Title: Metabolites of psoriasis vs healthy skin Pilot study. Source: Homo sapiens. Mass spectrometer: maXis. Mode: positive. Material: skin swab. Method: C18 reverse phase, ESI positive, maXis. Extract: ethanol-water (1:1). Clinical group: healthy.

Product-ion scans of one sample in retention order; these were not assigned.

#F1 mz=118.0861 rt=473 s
#1 117.0863=16
#2 118.0876=100
#3 118.4930=6

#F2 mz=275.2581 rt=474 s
#1 80.0786=8
#2 95.0823=17
#3 110.8851=10
#4 125.9760=25
#5 173.1510=43
#6 185.1280=19
#7 208.8877=22
#8 217.0393=24
#9 219.2090=18
#10 233.9354=18
#11 257.2477=100
#12 257.2826=16
#13 258.2592=21

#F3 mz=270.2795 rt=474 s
#1 198.0954=11
#2 227.0872=12
#3 231.7543=3
#4 247.9651=7
#5 255.1951=9
#6 270.2803=100

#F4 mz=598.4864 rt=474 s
#1 99.1155=29
#2 108.0833=30
#3 117.0949=38
#4 127.1434=33
#5 133.0876=38
#6 177.1153=56
#7 205.1094=30
#8 301.2155=29
#9 333.1655=26
#10 343.3367=25
#11 564.4453=26
#12 581.4615=49
#13 581.5329=27
#14 598.4859=100

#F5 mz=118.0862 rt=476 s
#1 107.5178=20
#2 108.5178=20
#3 118.0859=100

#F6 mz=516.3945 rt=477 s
#1 101.9278=16
#2 184.8901=14
#3 189.0518=18
#4 233.1789=16
#5 261.0430=15
#6 263.1962=15
#7 266.1393=17
#8 299.8267=18
#9 335.0733=17
#10 372.0979=20
#11 471.2150=17
#12 473.1287=19
#13 490.8782=18
#14 516.3978=100

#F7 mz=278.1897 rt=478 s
#1 133.9778=52
#2 149.0218=49
#3 149.0607=27
#4 184.8847=18
#5 203.0845=30
#6 205.1038=21
#7 218.1126=32
#8 226.8207=12
#9 233.1334=9
#10 243.0469=33
#11 278.1905=100

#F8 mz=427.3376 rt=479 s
#1 91.9774=9
#2 101.0586=9
#3 158.9622=10
#4 310.8343=6
#5 364.7867=5
#6 393.2629=9
#7 402.1631=9
#8 418.3003=3
#9 422.1718=4
#10 425.2820=10
#11 427.3388=100

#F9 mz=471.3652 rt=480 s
#1 115.1137=19
#2 184.8822=13
#3 227.0875=14
#4 254.1390=16
#5 290.2289=10
#6 308.9031=13
#7 317.0304=17
#8 329.1757=10
#9 433.3101=18
#10 468.3717=11
#11 468.9097=11
#12 469.3822=20
#13 469.4221=13
#14 471.3690=100

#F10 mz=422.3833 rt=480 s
#1 133.0844=30
#2 140.0719=38
#3 177.1132=24
#4 196.8610=23
#5 229.2164=30
#6 239.1178=42
#7 284.8154=28
#8 299.2972=30
#9 357.1504=45
#10 403.1650=30
#11 405.3593=100
#12 406.3589=35
#13 407.3711=36
#14 422.3807=30

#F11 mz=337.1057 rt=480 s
#1 117.0865=60
#2 182.8981=37
#3 252.8761=28
#4 335.1829=27
#5 337.1063=100

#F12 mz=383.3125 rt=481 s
#1 184.8958=28
#2 209.9726=23
#3 241.0184=21
#4 254.8241=21
#5 255.0082=25
#6 284.1616=33
#7 294.1436=25
#8 300.7814=23
#9 301.1366=30
#10 322.8299=27
#11 326.1171=21
#12 341.3143=21
#13 368.2316=20
#14 383.3169=100

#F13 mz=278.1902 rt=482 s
#1 140.0650=37
#2 140.9958=43
#3 141.9914=27
#4 177.0178=39
#5 178.0747=41
#6 192.0897=32
#7 193.9678=69
#8 203.0930=25
#9 218.0363=43
#10 245.1496=39
#11 255.0078=37
#12 255.8816=38
#13 272.8193=47
#14 278.1900=100

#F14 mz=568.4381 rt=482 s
#1 90.9754=42
#2 133.0865=100
#3 205.1067=30
#4 208.8877=38
#5 221.1412=40
#6 226.9525=75
#7 239.1514=36
#8 296.1788=36
#9 353.2909=51
#10 362.9288=39
#11 376.7640=39
#12 477.1152=34
#13 523.4275=52
#14 540.7770=52

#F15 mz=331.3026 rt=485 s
#1 99.0601=19
#2 125.0339=30
#3 131.0919=25
#4 149.0606=25
#5 162.9024=26
#6 219.8895=21
#7 220.9875=28
#8 231.8693=20
#9 313.2892=23
#10 316.2976=20
#11 321.9334=19
#12 329.2041=24
#13 329.2460=27
#14 331.3004=100

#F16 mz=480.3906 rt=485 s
#1 85.0987=98
#2 89.0591=80
#3 139.1489=75
#4 141.1682=84
#5 238.9638=66
#6 239.1575=62
#7 242.9383=100
#8 285.2748=62
#9 341.0897=87
#10 352.8948=92
#11 355.8699=90
#12 425.7862=90
#13 433.1357=62
#14 435.3669=100

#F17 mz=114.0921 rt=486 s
#1 111.0150=19
#2 114.0926=100

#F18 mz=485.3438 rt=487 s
#1 127.1479=29
#2 184.9792=21
#3 186.9637=24
#4 198.8656=20
#5 264.9826=14
#6 288.8754=20
#7 300.1640=22
#8 302.8046=15
#9 363.7888=11
#10 372.7154=13
#11 372.7576=13
#12 465.3856=14
#13 482.3792=24
#14 485.3434=100

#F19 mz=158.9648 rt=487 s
#1 90.9792=100
#2 116.1203=21
#3 140.9533=19

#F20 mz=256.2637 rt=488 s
#1 80.9474=8
#2 83.0898=9
#3 90.9717=6
#4 95.0145=10
#5 153.0530=9
#6 191.9796=9
#7 193.9624=3
#8 203.8843=9
#9 220.7896=6
#10 233.9007=8
#11 251.9063=5
#12 256.2655=100

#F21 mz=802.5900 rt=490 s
#1 135.0014=36
#2 174.9949=40
#3 226.8746=45
#4 312.8354=44
#5 346.7784=33
#6 374.1485=39
#7 438.0108=32
#8 499.5089=48
#9 506.8623=37
#10 511.5186=40
#11 705.5117=37
#12 755.7953=40
#13 795.8085=38
#14 802.5843=100

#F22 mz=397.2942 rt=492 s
#1 112.0815=21
#2 137.0952=16
#3 194.9186=19
#4 205.0752=20
#5 207.7629=29
#6 278.9342=18
#7 283.1968=15
#8 326.7990=34
#9 336.9280=17
#10 351.8349=21
#11 352.1930=20
#12 391.7033=17
#13 395.2523=23
#14 397.2896=100

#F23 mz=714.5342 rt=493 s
#1 175.0922=46
#2 177.1156=43
#3 205.1151=43
#4 283.2772=48
#5 284.8116=41
#6 304.9220=45
#7 334.7676=51
#8 352.8015=37
#9 383.2705=44
#10 520.2645=42
#11 556.0884=48
#12 602.6224=49
#13 672.1017=47
#14 714.5341=100

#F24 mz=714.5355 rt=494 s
#1 89.0666=36
#2 117.0562=40
#3 162.0829=42
#4 177.1183=47
#5 184.8875=35
#6 308.9726=57
#7 337.1106=48
#8 393.8665=34
#9 425.7904=31
#10 460.7615=39
#11 531.8411=35
#12 610.3037=32
#13 668.7613=29
#14 714.5389=100

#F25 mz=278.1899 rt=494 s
#1 80.9456=56
#2 92.0652=39
#3 117.0734=38
#4 154.8758=48
#5 203.0846=34
#6 218.1684=33
#7 221.1560=28
#8 233.1334=52
#9 241.8922=40
#10 242.8579=35
#11 259.8720=31
#12 261.8949=30
#13 263.1414=28
#14 278.1885=100

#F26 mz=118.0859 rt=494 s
#1 92.0709=8
#2 118.0882=100

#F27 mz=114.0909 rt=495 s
#1 102.5046=20
#2 109.5162=21
#3 110.5170=25
#4 114.0898=100

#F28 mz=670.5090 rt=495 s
#1 115.0731=24
#2 175.1292=45
#3 181.9636=29
#4 205.1143=23
#5 261.1460=22
#6 302.2136=26
#7 337.0962=24
#8 389.7821=30
#9 551.0515=24
#10 554.8192=28
#11 554.9737=23
#12 667.9890=35
#13 668.9724=24
#14 670.5115=100

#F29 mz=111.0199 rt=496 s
#1 92.9467=57
#2 98.0084=100
#3 106.0142=93
#4 107.0072=48
#5 109.0167=91
#6 111.0183=66

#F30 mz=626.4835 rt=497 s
#1 85.0988=21
#2 97.1013=29
#3 133.0903=31
#4 168.0440=20
#5 177.1132=19
#6 270.8693=19
#7 284.1849=32
#8 343.3186=27
#9 405.7355=20
#10 433.3969=25
#11 546.7620=18
#12 556.7924=20
#13 582.4783=25
#14 626.4808=100
